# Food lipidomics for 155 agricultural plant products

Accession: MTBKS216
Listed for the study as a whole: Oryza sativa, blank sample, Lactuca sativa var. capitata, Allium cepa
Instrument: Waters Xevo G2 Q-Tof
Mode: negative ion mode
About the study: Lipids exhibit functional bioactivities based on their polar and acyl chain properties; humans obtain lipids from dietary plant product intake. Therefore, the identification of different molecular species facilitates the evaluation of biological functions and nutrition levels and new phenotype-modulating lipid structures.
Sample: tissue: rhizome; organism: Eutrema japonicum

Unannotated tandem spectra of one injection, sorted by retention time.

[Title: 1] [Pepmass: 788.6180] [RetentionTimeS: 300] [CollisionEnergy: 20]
mz, Relative intensity
110.9840, 34.7
390.2433, 1.7
397.3747, 2.0
625.3171, 2.3
788.6164, 100.0
$$$$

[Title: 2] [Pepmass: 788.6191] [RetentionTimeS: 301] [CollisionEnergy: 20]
mz, Relative intensity
110.9844, 49.1
788.6180, 100.0
$$$$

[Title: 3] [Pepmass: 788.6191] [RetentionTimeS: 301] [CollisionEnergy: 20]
mz, Relative intensity
110.9849, 39.2
788.6129, 100.0
$$$$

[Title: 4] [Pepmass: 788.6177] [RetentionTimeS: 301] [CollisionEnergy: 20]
mz, Relative intensity
110.9835, 50.3
775.1735, 5.8
788.6147, 100.0
$$$$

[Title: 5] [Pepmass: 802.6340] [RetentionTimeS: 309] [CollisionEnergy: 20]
mz, Relative intensity
110.9842, 38.0
279.2353, 1.7
372.2375, 4.1
802.6354, 100.0
$$$$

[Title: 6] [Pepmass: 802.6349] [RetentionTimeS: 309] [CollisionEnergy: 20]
mz, Relative intensity
110.9849, 31.7
111.0442, 1.9
112.9900, 1.7
453.3995, 4.9
770.5976, 1.4
802.6329, 100.0
$$$$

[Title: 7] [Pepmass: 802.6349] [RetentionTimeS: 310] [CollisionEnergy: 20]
mz, Relative intensity
110.9852, 41.1
802.6332, 100.0
$$$$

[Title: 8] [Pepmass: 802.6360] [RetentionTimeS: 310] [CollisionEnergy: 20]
mz, Relative intensity
110.9848, 30.3
110.9953, 5.5
295.1861, 1.9
317.9013, 1.3
335.8705, 1.3
685.7458, 1.3
784.6050, 1.3
802.6319, 100.0
$$$$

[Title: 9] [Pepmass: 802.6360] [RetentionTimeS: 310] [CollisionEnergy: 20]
mz, Relative intensity
110.9839, 25.5
802.6346, 100.0
$$$$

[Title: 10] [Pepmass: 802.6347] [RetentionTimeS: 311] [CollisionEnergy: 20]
mz, Relative intensity
110.9847, 39.6
802.6345, 100.0
$$$$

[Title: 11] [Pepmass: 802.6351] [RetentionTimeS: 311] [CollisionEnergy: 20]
mz, Relative intensity
110.9857, 32.9
390.2462, 5.8
802.6362, 100.0
$$$$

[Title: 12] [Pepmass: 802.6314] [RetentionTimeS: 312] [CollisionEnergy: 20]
mz, Relative intensity
110.9853, 35.5
111.1218, 1.7
802.6313, 100.0
$$$$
